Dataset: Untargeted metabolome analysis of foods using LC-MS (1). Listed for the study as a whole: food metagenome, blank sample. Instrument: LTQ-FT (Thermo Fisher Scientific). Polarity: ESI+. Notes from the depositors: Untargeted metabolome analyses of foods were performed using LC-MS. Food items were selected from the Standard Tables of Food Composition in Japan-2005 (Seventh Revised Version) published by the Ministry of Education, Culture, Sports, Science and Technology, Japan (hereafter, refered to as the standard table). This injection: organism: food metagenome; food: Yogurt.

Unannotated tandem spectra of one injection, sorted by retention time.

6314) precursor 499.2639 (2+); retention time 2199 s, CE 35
865.473:100 569.401:88 429.197:54 866.466:45 752.394:44 490.489:21 570.493:20 656.388:15 430.241:10 246.225:10 753.437:9 526.421:8 472.299:7 342.156:7

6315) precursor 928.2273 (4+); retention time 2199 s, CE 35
860.150:100 1977.638:84 1155.297:52 1988.922:50 1985.921:48 1188.387:48 1132.498:30 798.226:20 891.557:16 1923.032:16 886.958:15 745.500:12 769.160:12 1973.828:11

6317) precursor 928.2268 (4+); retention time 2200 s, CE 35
860.487:100 1188.767:49 1155.816:41 891.772:34 1132.670:24 1955.214:20 867.134:20 1987.370:16 798.374:16 745.819:15 769.326:14 887.434:12 1131.985:12 989.268:11

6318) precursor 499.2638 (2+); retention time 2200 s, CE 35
865.507:100 569.379:71 429.239:44 866.512:40 752.383:37 490.472:16 570.461:16 656.341:12 753.419:11 246.189:10 472.258:7 526.263:6 430.207:6 342.185:6

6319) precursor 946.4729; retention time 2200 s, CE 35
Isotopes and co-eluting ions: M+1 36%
781.313:100 763.397:70 799.440:63 682.318:44 764.364:34 758.416:29 782.380:26 664.391:21 665.316:20 800.415:17 683.330:14 611.348:13 928.471:12 700.339:11

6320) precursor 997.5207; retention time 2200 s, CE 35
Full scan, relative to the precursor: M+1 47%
866.521:100 867.599:96 570.388:48 657.377:38 569.415:28 849.476:25 658.372:23 571.475:23 981.535:21 656.389:21 848.484:18 865.513:13 980.606:11 982.454:9

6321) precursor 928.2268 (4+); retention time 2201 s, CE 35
860.122:100 1985.798:73 1155.509:55 1188.425:45 1941.647:39 1990.583:35 1132.125:31 1981.763:26 866.955:24 891.787:23 817.117:21 1989.350:20 887.229:20 798.337:17

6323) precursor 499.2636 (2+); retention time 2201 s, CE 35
865.532:100 569.358:79 429.224:46 866.567:39 752.380:35 570.400:19 656.411:15 490.269:12 753.433:8 472.360:8 246.166:7 491.002:6 342.287:6 430.349:6

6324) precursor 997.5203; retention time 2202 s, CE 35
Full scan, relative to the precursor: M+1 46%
866.519:100 867.493:84 570.405:47 657.400:46 569.398:31 656.410:23 848.488:20 865.622:20 571.418:19 981.442:19 849.520:19 658.432:16 980.509:12 786.359:11

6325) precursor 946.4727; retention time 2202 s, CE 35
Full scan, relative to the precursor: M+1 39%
781.329:100 763.407:86 799.439:66 682.330:54 764.381:47 782.380:36 758.402:32 665.351:24 664.369:22 800.387:21 683.302:17 611.318:14 759.425:13 928.421:12

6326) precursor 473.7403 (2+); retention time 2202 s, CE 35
629.324:100 500.262:73 447.305:66 799.463:45 318.085:27 482.333:25 781.326:22 611.285:11 758.313:9 763.485:8 147.869:7 700.410:6 464.189:4 464.881:4

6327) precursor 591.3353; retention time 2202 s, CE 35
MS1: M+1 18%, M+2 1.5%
573.345:100 460.231:65 442.247:43 359.130:24 424.171:19 555.416:16 537.335:9 288.026:5 385.298:5 403.247:4 341.194:4 270.108:3 304.084:3 432.255:3
